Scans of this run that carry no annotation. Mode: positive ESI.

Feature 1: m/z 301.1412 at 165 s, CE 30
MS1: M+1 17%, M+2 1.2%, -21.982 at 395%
Main peaks [over 20%]: m/z 301.142
Other peaks [up to 20%]: m/z 106.066

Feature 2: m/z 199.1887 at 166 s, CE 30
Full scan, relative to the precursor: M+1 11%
Main peaks [over 20%]: m/z 199.189
Other peaks [up to 20%]: m/z 74.096

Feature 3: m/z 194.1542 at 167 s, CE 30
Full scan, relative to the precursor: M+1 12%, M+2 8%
Main peaks [over 20%]: m/z 194.154
Other peaks [up to 20%]: m/z 98.060 / 104.071 / 129.073 / 135.044

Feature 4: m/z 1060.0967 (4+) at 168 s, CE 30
Main peaks [over 20%]: m/z 70.065 / 72.081 / 86.096 / 120.081 / 129.102 / 175.119 / 183.149 / 197.128 / 211.144 / 409.220 / 786.425 / 836.468 / 964.498 / 1147.610

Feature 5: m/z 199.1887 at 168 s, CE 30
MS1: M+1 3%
Main peaks [over 20%]: m/z 199.189
Other peaks [up to 20%]: m/z 74.097

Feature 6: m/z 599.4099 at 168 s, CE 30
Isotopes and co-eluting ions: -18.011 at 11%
Main peaks [over 20%]: m/z 93.070 / 107.086 / 109.101 / 119.086 / 121.101 / 133.101 / 145.101 / 147.117 / 157.101 / 221.154 / 300.208 / 365.247 / 581.399 / 599.411

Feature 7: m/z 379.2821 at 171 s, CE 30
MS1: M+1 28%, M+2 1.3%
Main peaks [over 20%]: m/z 379.282
Other peaks [up to 20%]: m/z 217.996

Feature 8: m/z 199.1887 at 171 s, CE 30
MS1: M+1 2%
Main peaks [over 20%]: m/z 199.189
Other peaks [up to 20%]: m/z 74.097

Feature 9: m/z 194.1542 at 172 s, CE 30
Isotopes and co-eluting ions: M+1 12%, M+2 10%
Main peaks [over 20%]: m/z 194.154
Other peaks [up to 20%]: m/z 98.060 / 104.071 / 129.073 / 135.044

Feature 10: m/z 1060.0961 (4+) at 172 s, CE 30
Main peaks [over 20%]: m/z 70.065 / 72.081 / 86.097 / 120.081 / 183.149 / 197.129 / 211.144 / 409.220 / 425.240 / 650.365 / 786.426 / 835.961 / 836.467 / 964.501

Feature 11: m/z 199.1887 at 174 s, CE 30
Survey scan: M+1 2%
Main peaks [over 20%]: m/z 199.189
Other peaks [up to 20%]: m/z 74.096

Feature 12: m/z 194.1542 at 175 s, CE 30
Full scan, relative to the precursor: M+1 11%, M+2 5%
Main peaks [over 20%]: m/z 194.154
Other peaks [up to 20%]: m/z 98.060 / 104.071 / 129.073 / 135.044

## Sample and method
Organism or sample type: Arabidopsis thaliana
Acquired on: Thermo Q Exactive HF hybrid Orbitrap
Method: lipidomics, CSH C18, positive mode
Material: plant tissue
Project: Arabidopsis Nit1 knockout metabolomics
